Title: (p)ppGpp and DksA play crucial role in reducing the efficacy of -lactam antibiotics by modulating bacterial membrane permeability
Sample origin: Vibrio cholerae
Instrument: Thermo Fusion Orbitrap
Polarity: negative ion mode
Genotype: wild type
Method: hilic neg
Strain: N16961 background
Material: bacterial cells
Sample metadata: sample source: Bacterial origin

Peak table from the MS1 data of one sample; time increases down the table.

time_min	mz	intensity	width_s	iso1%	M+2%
4.04	701.4922	5.3e3	9	-	-
4.04	238.8011	5.2e3	34	-	-
4.04	167.8366	5.1e3	44	-	-
4.04	178.0370	4.9e3	23	-	-
4.04	532.6961	4.7e3	12	-	-
4.07	260.7615	4.3e4	58	-	-
4.07	482.5595	3.3e4	50	-	-
4.07	406.6296	3.1e4	89	-	-
4.07	318.7202	2.6e4	87	-	-
4.07	110.8999	2.4e4	87	-	-
4.07	242.7904	1.9e4	129	-	-
4.07	554.4949	1.8e4	44	-	-
4.07	121.9439	1.7e4	55	-	-
4.07	342.7258	1.3e4	51	-	-
4.07	692.3781	1.2e4	46	-	-
4.07	340.7287	9.9e3	44	-	-
4.07	766.3107	8.7e3	46	-	-
4.07	598.4771	7.7e3	43	-	-
4.07	694.3751	7.6e3	39	-	-
4.07	85.0041	7.1e3	46	-	-
4.07	984.1141	7.0e3	48	-	-
4.07	412.6217	6.9e3	71	-	-
4.07	172.9579	6.6e3	27	-	-
4.07	388.6582	6.5e3	50	-	-
4.07	274.0935	6.4e3	11	-	-
4.07	216.9078	6.0e3	46	-	-
4.07	450.7320	5.6e3	14	-	-
4.10	118.9181	3.8e4	135	-	-
4.10	162.8421	1.7e4	41	-	-
4.10	538.5205	1.4e4	46	-	-
4.10	390.6553	1.4e4	55	-	-
4.10	290.8405	1.3e4	87	-	-
4.10	704.3574	1.3e4	51	-	-
4.10	278.8221	1.1e4	53	-	-
4.10	222.9681	1.1e4	78	-	-
4.10	262.7589	1.1e4	89	-	-
4.10	194.9969	1.1e4	27	-	-
4.10	140.9860	1.0e4	154	-	-
4.10	509.5784	9.4e3	43	-	-
4.10	380.8893	9.0e3	202	-	-
4.10	970.1374	7.5e3	48	-	-
4.10	338.6890	7.1e3	94	-	-
4.10	270.7907	7.0e3	48	-	-
4.10	131.0712	6.7e3	62	-	-
4.10	435.6460	6.7e3	39	-	-
4.10	462.5909	6.6e3	41	-	-
4.10	182.0571	6.4e3	18	-	-
4.10	583.5111	6.3e3	48	-	-
4.10	260.8509	5.5e3	34	-	-
4.10	502.6567	5.4e3	48	-	-
4.10	470.0870	5.0e3	12	-	-
4.10	493.6047	4.9e3	44	-	-
4.10	565.5399	4.8e3	30	-	-
4.10	562.4840	4.7e3	27	-	-
4.13	540.5179	1.9e4	50	-	-
4.13	632.4221	1.4e4	53	-	-
4.13	320.7174	1.2e4	50	-	-
4.13	366.7703	9.6e3	50	-	-
4.13	357.7188	9.5e3	87	-	-
4.13	764.3135	9.1e3	35	-	-
4.13	544.5128	8.5e3	60	-	-
4.13	344.7231	7.8e3	46	-	-
4.13	284.8954	6.7e3	73	-	-
4.13	778.2898	6.3e3	41	-	-
4.13	267.2332	5.8e3	60	-	-
4.13	312.7338	5.7e3	48	-	-
4.13	298.7568	5.1e3	14	-	-
4.13	581.5139	5.1e3	18	-	-
4.16	196.0728	1.9e4	21	-	-
4.16	266.7961	1.7e4	57	-	-
4.16	396.1544	1.7e4	21	-	-
4.16	404.6324	1.5e4	50	-	-
4.16	478.5651	1.1e4	48	-	-
4.16	144.0453	1.1e4	168	-	-
4.16	104.9537	1.1e4	97	-	-
4.16	278.0551	1.0e4	28	-	-
4.16	628.4276	9.7e3	50	-	-
4.16	612.4537	9.6e3	53	-	-
4.16	153.0183	8.8e3	21	-	-
4.16	780.2872	7.7e3	50	-	-
4.16	350.7574	7.4e3	44	-	-
4.16	974.1318	6.7e3	37	-	-
4.16	388.6642	6.5e3	37	-	-
4.16	968.1402	5.7e3	32	-	-
4.16	118.9267	5.1e3	37	-	-
4.16	155.9110	5.0e3	28	-	-
4.16	124.0014	4.6e3	28	-	-
4.18	316.7230	3.6e4	90	-	-
4.18	484.5568	2.1e4	55	-	-
4.18	558.4894	2.0e4	48	-	-
4.18	242.0784	1.5e4	25	-	-
4.18	614.4507	1.5e4	44	-	-
4.18	464.5877	1.5e4	60	-	-
4.18	112.8970	1.5e4	99	-	-
4.18	542.5152	1.4e4	55	-	-
4.18	117.0416	9.1e3	19	-	-
4.18	702.3602	9.0e3	76	-	-
4.18	394.6500	8.5e3	55	-	-
4.18	674.4070	7.5e3	82	-	-
4.18	166.8347	7.4e3	50	-	-
4.18	149.0454	6.8e3	30	-	-
4.18	250.8221	6.1e3	23	-	-
4.18	416.8475	6.0e3	23	-	-
4.18	258.8192	4.9e3	12	-	-
4.18	360.7863	4.9e3	9	-	-
4.21	556.4920	2.2e4	51	-	-
4.21	243.0624	2.2e4	27	-	-
4.21	137.9178	2.0e4	60	-	-
4.21	187.0378	1.6e4	23	-	-
4.21	74.0246	1.6e4	18	-	-
4.21	353.0775	7.2e3	12	-	-
4.21	470.5801	6.2e3	39	-	-
4.21	567.5371	5.9e3	28	-	-
4.21	676.4041	5.8e3	46	-	-
4.21	670.4130	5.6e3	44	-	-
4.21	526.5417	5.5e3	7	-	-
4.21	370.9914	5.3e3	11	-	-
4.21	724.4543	4.7e3	12	-	-
4.24	116.0352	1.9e4	12	-	-
4.24	265.1481	1.6e4	35	-	-
4.24	329.1527	1.4e4	71	-	-
4.24	219.9785	1.3e4	7	-	-
4.24	486.5541	1.1e4	55	-	-
4.24	104.0351	9.7e3	11	-	-
4.24	208.9346	8.9e3	39	-	-
4.24	618.4454	8.5e3	44	-	-
4.24	302.7462	5.4e3	16	-	-
4.24	274.8666	4.8e3	32	-	-
4.24	358.8279	4.8e3	28	-	-
4.27	186.8285	1.2e4	62	-	-
4.27	356.7416	6.8e3	48	-	-
4.27	511.5759	6.0e3	46	-	-
4.27	660.4566	5.7e3	9	-	-
4.27	491.6075	5.4e3	43	-	-
4.30	151.0611	3.2e4	27	-	-
4.30	359.1251	1.1e4	9	-	-
4.30	203.1037	1.1e4	27	-	-
4.30	244.7875	1.0e4	94	-	-
4.30	147.0410	8.1e3	12	-	-
4.30	221.8425	6.4e3	43	-	-
4.30	408.9466	6.4e3	135	-	-
4.30	273.0844	5.7e3	11	-	-
4.33	152.9862	1.3e4	23	-	-
4.36	513.1495	2.5e4	19	-	-
4.36	398.8464	6.9e3	43	-	-
4.36	343.0000	6.4e3	51	-	-
4.36	298.1565	5.6e3	57	-	-
4.36	244.1304	5.2e3	19	-	-
4.39	515.1463	1.0e4	16	-	-
4.39	551.1056	9.3e3	21	-	-
4.39	99.0450	5.7e3	41	-	-
4.39	111.0086	4.6e3	23	-	-
4.42	540.1686	1.0e4	18	-	-
4.42	577.0982	5.9e3	9	-	-
4.42	300.0857	5.8e3	34	-	-
4.42	120.9287	5.6e3	12	-	-
4.42	225.1861	5.2e3	78	-	-
4.45	612.5892	1.0e4	25	-	-
4.45	706.4901	8.3e3	32	-	-
4.45	760.4544	6.6e3	27	-	-
4.45	780.4228	5.9e3	21	-	-
4.48	132.0301	1.5e4	9	-	-
4.48	100.9334	1.0e4	69	-	-
4.48	704.4930	8.8e3	30	-	-
4.48	514.1530	5.9e3	12	-	-
4.48	136.8630	5.8e3	18	-	-
4.51	147.0450	1.5e4	21	-	-
4.51	392.7887	9.5e3	30	-	-
4.51	702.4955	9.0e3	27	-	-
4.51	248.9734	8.8e3	257	-	-
4.51	229.9919	7.4e3	21	-	-
4.51	623.1943	6.6e3	11	-	-
4.51	762.5876	6.0e3	14	-	-
4.51	136.9967	5.7e3	14	-	-
4.51	626.5658	5.7e3	16	-	-
4.51	127.0147	5.6e3	30	-	-
4.51	159.1025	5.5e3	32	-	-
4.51	836.5194	5.2e3	12	-	-
4.51	672.5450	5.0e3	12	-	-
4.54	240.9289	3.8e4	23	-	-
4.54	159.0661	1.9e4	14	-	-
4.54	266.9317	1.9e4	21	-	-
4.54	334.8302	1.7e4	23	-	-
4.54	201.9679	1.7e4	7	-	-
4.54	202.9729	1.3e4	25	-	-
4.54	349.1254	1.2e4	7	-	-
4.54	628.5631	1.1e4	32	-	-
4.54	552.6332	1.0e4	28	-	-
4.54	558.6252	9.0e3	27	-	-
4.54	632.5578	7.6e3	21	-	-
4.54	185.9939	7.3e3	7	-	-
4.54	431.7869	6.9e3	23	-	-
4.54	702.6318	6.6e3	16	-	-
4.54	778.4257	6.3e3	25	-	-
4.54	542.6512	5.7e3	18	-	-
4.54	630.6965	5.6e3	16	-	-
4.54	204.9699	4.9e3	9	-	-
4.57	406.7653	4.5e4	25	-	-
4.57	314.8615	2.7e4	23	-	-
4.57	388.7940	2.1e4	25	-	-
4.57	482.6952	2.0e4	23	-	-
4.57	478.8362	1.9e4	16	-	-
4.57	173.0819	1.9e4	9	-	-
4.57	316.8587	1.9e4	25	-	-
4.57	244.9396	1.7e4	20	-	-
4.57	200.9497	1.6e4	20	-	-
4.57	538.6565	1.4e4	28	-	-
4.57	350.9738	1.4e4	18	-	-
4.57	283.9218	1.3e4	20	-	-
4.57	536.7950	1.2e4	18	-	-
4.57	466.7211	1.2e4	25	-	-
4.57	686.5218	1.1e4	20	-	-
4.57	248.0332	1.1e4	30	-	-
4.57	480.8337	1.0e4	16	-	-
4.57	269.8793	9.8e3	21	-	-
4.57	406.9018	8.5e3	18	-	-
4.57	260.8980	8.3e3	16	-	-
4.57	704.6289	7.9e3	11	-	-
4.57	228.9370	7.6e3	20	-	-
4.57	271.8763	7.3e3	21	-	-
4.57	318.8562	7.1e3	16	-	-
4.57	764.4487	6.9e3	23	-	-
4.57	688.6548	6.5e3	11	-	-
4.57	778.5613	6.4e3	11	-	-
4.57	588.8813	5.8e3	9	-	-
4.57	260.0607	5.3e3	16	-	-
4.57	390.2945	5.3e3	39	-	-
4.57	507.7169	5.2e3	21	-	-
4.57	359.8519	4.8e3	16	-	-
4.60	404.9036	4.3e4	14	-	-
4.60	404.7680	3.9e4	25	-	-
4.60	332.9922	3.0e4	11	-	-
4.60	166.9961	2.0e4	19	-	-
4.60	554.6304	2.0e4	25	-	-
4.60	478.7006	1.8e4	21	-	-
4.60	388.9297	1.8e4	16	-	-
4.60	464.7238	1.8e4	25	-	-
4.60	554.7662	1.6e4	16	-	-
4.60	614.5863	1.5e4	23	-	-
4.60	242.9260	1.4e4	21	-	-
4.60	280.9474	1.3e4	23	-	-
4.60	627.2815	1.3e4	11	64	-
4.60	630.5606	1.2e4	27	-	-
4.60	540.6538	1.2e4	27	-	-
4.60	357.8545	1.0e4	27	-	-
4.60	462.8622	1.0e4	16	-	-
4.60	686.6575	8.3e3	11	-	-
4.60	556.7639	8.1e3	11	-	-
4.60	610.7276	8.1e3	14	-	-
4.60	536.6593	8.1e3	23	-	-
4.60	368.9459	7.5e3	16	-	-
4.60	440.8803	6.6e3	12	-	-
4.60	760.5900	6.5e3	12	-	-
4.60	217.1194	6.3e3	20	-	-
4.60	410.7602	6.2e3	19	-	-
4.60	433.7844	6.1e3	20	-	-
4.60	684.6603	6.0e3	14	-	-
4.60	136.8929	5.8e3	27	-	-
4.60	514.8129	5.6e3	12	-	-
4.63	480.6978	3.0e4	23	-	-
4.63	614.2734	2.5e4	12	73	-
4.63	220.9439	1.9e4	23	-	-
4.63	552.7688	1.6e4	19	-	-
4.63	238.0044	1.3e4	51	-	-
4.63	628.6989	1.3e4	14	-	-
4.63	245.9659	1.2e4	18	-	-
4.63	462.7265	1.1e4	28	-	-
4.63	762.4520	9.4e3	28	-	-
4.63	538.7922	9.3e3	16	-	-
4.63	649.7135	7.4e3	12	-	-
4.63	626.7016	7.3e3	12	-	-
4.63	484.6926	7.2e3	21	-	-
4.63	464.8596	5.6e3	7	-	-
4.63	250.9577	5.6e3	12	-	-
4.63	124.0402	5.0e3	19	-	-
4.66	280.1040	2.7e4	44	-	-
4.66	390.7913	2.1e4	27	-	-
4.66	408.7626	1.9e4	27	-	-
4.66	556.6278	1.7e4	27	-	-
4.66	266.0883	1.7e4	46	-	-
4.66	340.8643	9.0e3	20	-	-
4.66	612.7250	8.6e3	16	-	-
4.66	262.0489	8.5e3	43	-	-
4.66	313.0179	8.0e3	16	-	-
4.66	151.0400	6.9e3	85	-	-
4.66	354.8799	6.7e3	18	-	-
4.66	305.8561	6.3e3	18	-	-
4.66	776.5640	6.0e3	16	-	-
4.66	338.0187	5.9e3	39	-	-
4.66	307.8530	5.9e3	19	-	-
4.66	100.0402	5.4e3	21	-	-
4.66	213.1245	5.4e3	25	-	-
4.69	200.0565	1.6e4	16	-	-
4.69	135.0297	1.3e4	32	-	-
4.69	688.5182	1.1e4	28	-	-
4.69	692.5137	6.1e3	11	-	-
4.69	285.2712	5.7e3	64	-	-
4.69	173.0931	5.6e3	21	-	-
4.69	846.6620	4.9e3	32	-	-
4.72	220.0827	3.9e4	41	-	-
4.72	283.0689	1.5e4	9	-	-
4.72	601.2657	9.2e3	7	-	-
4.72	302.0070	6.9e3	44	-	-
4.72	93.0092	6.1e3	51	-	-
4.72	198.0748	5.3e3	37	-	-
4.75	204.0199	2.4e4	48	-	-
4.75	300.0090	7.5e3	39	-	-
4.75	92.0252	5.8e3	220	-	-
4.75	131.0842	5.8e3	12	-	-
4.78	228.0644	2.4e4	35	-	-
4.78	127.0399	1.5e4	19	-	-
4.78	394.9055	1.3e4	14	-	-
4.78	429.0209	9.0e3	11	-	-
4.78	242.0519	8.1e3	19	-	-
4.78	466.9766	7.8e3	9	-	-
4.78	206.0170	7.6e3	37	-	-
4.78	212.0904	6.2e3	44	-	-
4.78	431.9470	5.9e3	18	-	-
4.78	329.0047	5.6e3	11	-	-
4.78	160.0614	4.9e3	14	-	-
4.81	318.9759	4.2e4	14	-	-
4.81	214.0488	2.0e4	46	-	-
4.81	392.9085	1.4e4	12	-	-
4.81	320.9731	1.4e4	12	-	-
4.81	468.8384	1.3e4	12	-	-
4.81	466.8410	1.1e4	11	-	-
4.81	441.7516	6.1e3	11	-	-
4.81	116.0796	5.4e3	57	-	-
4.81	452.8643	5.3e3	7	-	-
4.83	542.7710	8.7e3	9	-	-
4.83	343.0203	8.0e3	9	-	-
4.83	171.0298	7.4e3	21	-	-
4.83	202.9604	5.0e3	43	-	-
4.86	99.0086	2.9e4	14	-	-
4.86	190.9519	2.0e4	11	-	-
4.86	228.9079	1.4e4	11	-	-
4.86	304.8378	8.7e3	12	-	-
4.86	122.0327	8.7e3	204	-	-
4.86	452.7031	8.5e3	7	-	-
4.86	149.0457	6.9e3	36	-	-
4.86	347.0767	6.8e3	41	-	-
4.86	378.7704	6.4e3	11	-	-
4.86	366.7704	5.9e3	57	-	-
4.86	436.7289	5.6e3	7	-	-
4.86	300.7490	5.6e3	48	-	-
4.86	215.0143	5.4e3	55	-	-
4.89	338.1095	2.4e4	12	-	-
4.89	391.9938	1.5e4	19	-	-
4.89	174.9779	1.2e4	11	-	-
4.89	277.8610	1.1e4	11	-	-
4.89	302.8405	9.6e3	12	-	-
4.89	279.8581	9.4e3	9	-	-
4.89	362.1599	9.3e3	11	-	-
4.89	345.0804	8.8e3	23	-	-
4.89	189.0404	8.2e3	14	-	-
4.89	143.0348	7.0e3	21	-	-
4.89	263.8896	6.9e3	30	-	-
4.89	221.8425	6.6e3	21	-	-
4.89	217.9709	6.4e3	7	-	-
4.89	256.8221	6.3e3	23	-	-
4.89	376.7732	6.0e3	7	-	-
4.89	686.3872	5.4e3	34	-	-
4.89	97.0406	5.1e3	21	-	-
4.89	340.8143	4.9e3	7	-	-
4.89	99.0450	4.6e3	80	-	-
4.92	601.1534	2.0e4	19	-	-
4.92	465.9264	1.2e4	19	-	-
4.92	603.1501	8.1e3	14	-	-
4.92	208.9346	7.4e3	29	-	-
4.92	164.8392	7.1e3	19	-	-
4.92	579.8122	6.1e3	16	-	-
4.92	507.8769	5.0e3	14	-	-
4.95	356.0171	2.3e4	27	-	-
4.95	380.0616	1.9e4	21	-	-
4.95	366.0461	1.6e4	19	-	-
4.95	213.0172	1.5e4	71	-	-
4.95	467.9236	1.4e4	19	-	-
4.95	393.9910	1.2e4	23	-	-
4.95	505.8795	1.2e4	16	-	-
4.95	358.0144	1.1e4	21	-	-
4.95	363.1201	9.9e3	11	-	-
4.95	503.8825	9.0e3	19	-	-
4.95	340.0433	6.7e3	19	-	-
4.95	310.8982	6.6e3	34	-	-
4.95	125.0355	6.0e3	20	-	-
4.95	85.0041	5.9e3	39	-	-
4.95	166.8349	5.3e3	14	-	-
4.95	507.5811	4.6e3	21	-	-
4.98	153.8685	3.7e4	144	-	-
4.98	259.8163	2.5e4	28	-	-
4.98	187.0724	1.5e4	7	-	-
4.98	162.8423	1.1e4	30	-	-
4.98	261.8925	1.1e4	27	-	-
4.98	429.9498	9.3e3	14	-	-
4.98	674.4078	8.3e3	34	-	-
4.98	634.4194	7.3e3	37	-	-
4.98	216.9078	5.0e3	23	-	-
4.98	376.7994	5.0e3	37	-	-
4.98	127.0147	4.9e3	16	-	-
4.98	309.8594	4.8e3	18	-	-
